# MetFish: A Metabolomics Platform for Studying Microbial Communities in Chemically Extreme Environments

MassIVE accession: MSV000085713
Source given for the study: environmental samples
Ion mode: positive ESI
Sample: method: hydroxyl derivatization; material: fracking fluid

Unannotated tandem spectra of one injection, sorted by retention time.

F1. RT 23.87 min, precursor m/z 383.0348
168.0215(57)
170.0185(17)
182.0372(75)
183.0406(6)
184.0343(20)
187.0401(6)
259.1002(6)
287.0948(14)
302.1185(7)
383.0352(100)

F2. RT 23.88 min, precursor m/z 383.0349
168.0215(61)
169.0248(5)
170.0186(18)
182.0372(86)
183.0405(7)
184.0341(29)
187.0402(6)
287.0952(14)
302.1183(7)
383.0352(100)

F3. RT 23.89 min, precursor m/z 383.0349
168.0215(65)
169.0247(6)
170.0184(20)
182.0372(84)
183.0406(8)
184.0341(25)
259.1002(6)
287.0949(12)
302.1186(7)
383.0352(100)

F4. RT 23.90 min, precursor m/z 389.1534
57.0709(8)
118.0658(20)
151.0457(7)
180.0120(9)
181.0197(68)
192.1026(8)
196.0433(100)
208.0431(8)
209.0511(79)
224.0746(99)

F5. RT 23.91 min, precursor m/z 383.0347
168.0215(63)
170.0185(17)
182.0372(93)
183.0405(10)
184.0342(30)
187.0397(7)
259.1003(6)
287.0953(11)
302.1177(6)
383.0352(100)

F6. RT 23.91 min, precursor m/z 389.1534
57.0709(8)
118.0656(17)
180.0119(8)
181.0197(76)
192.1024(11)
193.1101(7)
196.0433(100)
208.0429(10)
209.0511(82)
224.0745(92)

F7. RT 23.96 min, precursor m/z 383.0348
168.0215(75)
170.0184(22)
182.0372(96)
183.0405(9)
184.0341(30)
187.0400(8)
259.1008(6)
287.0944(13)
302.1182(8)
383.0351(100)

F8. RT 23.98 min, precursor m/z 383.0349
168.0215(64)
169.0249(6)
170.0185(22)
182.0372(91)
183.0406(8)
184.0342(27)
187.0399(8)
287.0949(13)
302.1182(7)
383.0352(100)

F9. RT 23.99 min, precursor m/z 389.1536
57.0708(11)
118.0657(18)
151.0457(7)
180.0118(9)
181.0197(69)
192.1022(10)
196.0433(100)
208.0427(8)
209.0511(81)
224.0745(99)

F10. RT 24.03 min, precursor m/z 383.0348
168.0216(52)
170.0184(17)
182.0372(78)
183.0410(8)
184.0342(25)
187.0404(6)
208.0802(6)
287.0943(13)
302.1186(6)
383.0353(100)

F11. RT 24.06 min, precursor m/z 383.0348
168.0215(52)
170.0187(15)
182.0372(75)
183.0406(8)
184.0341(23)
187.0397(6)
208.0791(8)
287.0951(11)
302.1181(5)
383.0352(100)

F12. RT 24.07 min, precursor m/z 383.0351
168.0216(60)
170.0185(20)
182.0372(85)
183.0406(6)
184.0342(26)
208.0789(8)
259.1004(6)
287.0947(14)
302.1187(8)
383.0353(100)

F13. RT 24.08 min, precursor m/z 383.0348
168.0215(62)
170.0185(18)
182.0372(94)
183.0408(9)
184.0341(28)
187.0399(9)
208.0797(8)
287.0951(13)
302.1187(6)
383.0352(100)

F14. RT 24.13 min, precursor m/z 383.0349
168.0215(72)
170.0184(18)
174.9885(8)
182.0372(92)
183.0409(8)
184.0343(28)
208.0793(12)
287.0950(14)
302.1189(8)
383.0352(100)

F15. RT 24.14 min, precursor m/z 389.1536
57.0709(32)
118.0659(14)
148.0764(13)
181.0198(63)
192.1017(8)
196.0433(100)
208.0432(11)
209.0511(79)
224.0747(89)
306.1810(15)

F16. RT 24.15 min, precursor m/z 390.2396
57.0708(100)
181.0196(11)
196.0433(26)
197.0464(19)
209.0512(11)
223.0899(12)
224.0745(22)
225.0779(23)
306.1821(70)
390.2398(37)

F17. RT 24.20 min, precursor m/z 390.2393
57.0708(61)
196.0432(15)
197.0466(10)
209.0511(8)
223.0900(8)
224.0743(12)
225.0774(13)
306.1820(45)
372.2291(22)
390.2397(100)

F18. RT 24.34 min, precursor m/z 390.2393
57.0708(74)
148.0764(5)
181.0192(5)
196.0428(6)
223.0899(5)
288.1712(19)
306.1820(47)
372.2290(51)
373.2313(6)
390.2397(100)

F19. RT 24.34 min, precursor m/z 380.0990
148.0762(18)
168.0216(6)
182.0373(10)
188.9678(7)
216.9991(13)
238.0902(48)
259.0100(17)
292.0468(100)
293.0511(10)
380.0994(30)

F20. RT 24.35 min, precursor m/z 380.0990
148.0761(17)
168.0216(6)
182.0372(9)
188.9683(7)
216.9993(12)
238.0901(45)
259.0098(20)
292.0468(100)
293.0504(10)
380.0995(35)

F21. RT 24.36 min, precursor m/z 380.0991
148.0761(20)
182.0374(9)
188.9682(6)
216.9999(11)
238.0902(45)
250.0353(6)
259.0099(18)
292.0468(100)
293.0510(11)
380.0995(36)

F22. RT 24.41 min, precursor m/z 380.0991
148.0761(16)
182.0373(7)
188.9678(6)
216.9993(13)
238.0903(45)
259.0098(18)
292.0468(100)
293.0510(10)
306.0627(7)
380.0998(33)

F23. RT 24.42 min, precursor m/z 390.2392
57.0708(100)
149.0241(5)
196.0426(5)
224.0737(5)
225.0775(5)
288.1711(20)
306.1819(50)
372.2289(43)
373.2333(5)
390.2396(92)

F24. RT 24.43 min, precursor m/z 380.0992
148.0760(19)
182.0374(6)
188.9681(6)
198.0417(6)
216.9993(11)
238.0902(46)
259.0098(20)
292.0468(100)
293.0506(10)
380.0994(39)

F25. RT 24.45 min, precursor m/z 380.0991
148.0760(20)
182.0374(7)
188.9676(8)
198.0412(6)
216.9993(12)
238.0901(47)
259.0100(20)
292.0467(100)
293.0517(10)
380.0994(34)

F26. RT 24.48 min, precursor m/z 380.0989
148.0761(20)
182.0372(8)
188.9680(7)
198.0409(6)
216.9995(11)
238.0902(47)
259.0098(18)
292.0467(100)
293.0508(9)
380.0996(34)

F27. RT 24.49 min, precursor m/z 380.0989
148.0761(20)
182.0372(9)
188.9677(7)
198.0413(5)
216.9995(11)
238.0902(44)
259.0098(20)
292.0468(100)
293.0511(10)
380.0996(34)

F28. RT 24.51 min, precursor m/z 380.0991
148.0761(23)
182.0372(9)
188.9676(6)
198.0414(6)
216.9994(14)
238.0903(50)
259.0101(21)
292.0469(100)
293.0512(10)
380.0994(41)

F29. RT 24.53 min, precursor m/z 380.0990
148.0760(22)
182.0373(8)
188.9683(7)
216.9992(10)
238.0901(43)
259.0098(19)
292.0469(100)
293.0506(11)
306.0621(6)
380.0993(28)

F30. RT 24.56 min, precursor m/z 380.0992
148.0761(29)
182.0374(7)
198.0411(6)
216.9998(12)
238.0901(49)
250.0355(6)
259.0103(20)
292.0469(100)
293.0504(11)
380.0994(41)

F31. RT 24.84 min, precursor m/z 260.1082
134.0604(42)
135.0641(2)
148.0762(5)
260.1087(100)

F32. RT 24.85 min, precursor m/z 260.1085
134.0604(45)
135.0638(2)
148.0760(7)
260.1087(100)

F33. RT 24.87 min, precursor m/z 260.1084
134.0604(40)
135.0639(2)
148.0761(6)
260.1087(100)

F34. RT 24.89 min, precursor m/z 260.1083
134.0605(42)
135.0640(2)
148.0761(4)
260.1088(100)

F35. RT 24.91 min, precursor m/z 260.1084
134.0605(38)
135.0641(2)
148.0762(8)
260.1087(100)

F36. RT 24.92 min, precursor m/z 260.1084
134.0605(38)
135.0642(2)
148.0762(9)
260.1087(100)

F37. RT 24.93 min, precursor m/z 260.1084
134.0605(38)
135.0641(2)
148.0763(5)
260.1088(100)

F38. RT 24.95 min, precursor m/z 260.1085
134.0605(46)
135.0639(2)
148.0761(6)
260.1088(100)

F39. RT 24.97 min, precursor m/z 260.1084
134.0605(48)
135.0642(2)
148.0762(7)
260.1087(100)

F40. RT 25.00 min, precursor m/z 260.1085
134.0605(40)
135.0640(2)
148.0760(6)
260.1087(100)

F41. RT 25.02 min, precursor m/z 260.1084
134.0605(38)
135.0638(2)
148.0761(6)
260.1088(100)

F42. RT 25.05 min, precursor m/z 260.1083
134.0605(47)
135.0639(2)
148.0762(6)
260.1088(100)

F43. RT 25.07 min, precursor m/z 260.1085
134.0605(47)
135.0639(2)
148.0761(7)
260.1088(100)

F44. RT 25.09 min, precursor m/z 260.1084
134.0605(41)
135.0639(2)
148.0761(6)
260.1088(100)

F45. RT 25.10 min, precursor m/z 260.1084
134.0605(43)
135.0638(2)
148.0762(7)
260.1088(100)

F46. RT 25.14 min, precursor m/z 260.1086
134.0605(40)
135.0638(2)
148.0762(6)
260.1088(100)

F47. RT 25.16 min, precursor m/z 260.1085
134.0605(46)
135.0638(2)
148.0761(8)
260.1087(100)

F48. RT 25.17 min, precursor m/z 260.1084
134.0605(48)
135.0641(2)
148.0761(8)
260.1088(100)

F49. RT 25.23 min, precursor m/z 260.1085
134.0605(42)
135.0640(2)
148.0761(7)
260.1088(100)

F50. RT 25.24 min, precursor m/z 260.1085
134.0605(45)
135.0640(3)
148.0761(10)
260.1088(100)

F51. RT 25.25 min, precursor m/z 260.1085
134.0605(42)
135.0638(2)
148.0761(9)
260.1088(100)

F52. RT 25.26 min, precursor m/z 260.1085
134.0605(36)
135.0640(2)
148.0761(7)
260.1087(100)

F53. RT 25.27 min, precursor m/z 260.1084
134.0605(42)
135.0638(2)
148.0761(8)
260.1088(100)

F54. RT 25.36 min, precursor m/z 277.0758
57.0708(10)
157.0763(5)
159.0919(9)
165.0551(16)
169.0762(9)
170.0843(26)
185.1079(100)
186.1113(8)
193.1228(8)
221.1178(61)

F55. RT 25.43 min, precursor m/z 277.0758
57.0708(5)
157.0766(6)
158.0970(4)
159.0920(8)
165.0551(9)
169.0763(9)
170.0843(25)
185.1079(100)
186.1113(8)
221.1178(35)

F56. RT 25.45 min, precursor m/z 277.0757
57.0708(5)
157.0770(5)
158.0969(5)
159.0919(8)
165.0551(9)
169.0764(9)
170.0843(26)
185.1079(100)
186.1113(7)
221.1178(35)

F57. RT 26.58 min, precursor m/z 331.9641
121.0892(4)
134.0605(8)
148.0761(100)
149.0798(5)
153.0789(6)
166.9862(12)
331.9645(9)

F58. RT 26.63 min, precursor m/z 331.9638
98.9848(2)
121.0892(3)
134.0605(11)
148.0761(100)
149.0795(6)
153.0789(6)
166.9863(13)
331.9644(8)

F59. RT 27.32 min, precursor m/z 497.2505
101.0062(5)
130.1595(41)
148.0761(100)
149.0796(5)
156.9782(6)
166.9989(3)
181.1832(4)
185.0094(36)
212.1471(11)

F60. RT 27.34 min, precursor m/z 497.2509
101.0064(6)
130.1595(41)
148.0761(100)
149.0799(4)
156.9778(5)
166.9985(4)
181.1826(5)
185.0095(40)
212.1475(12)
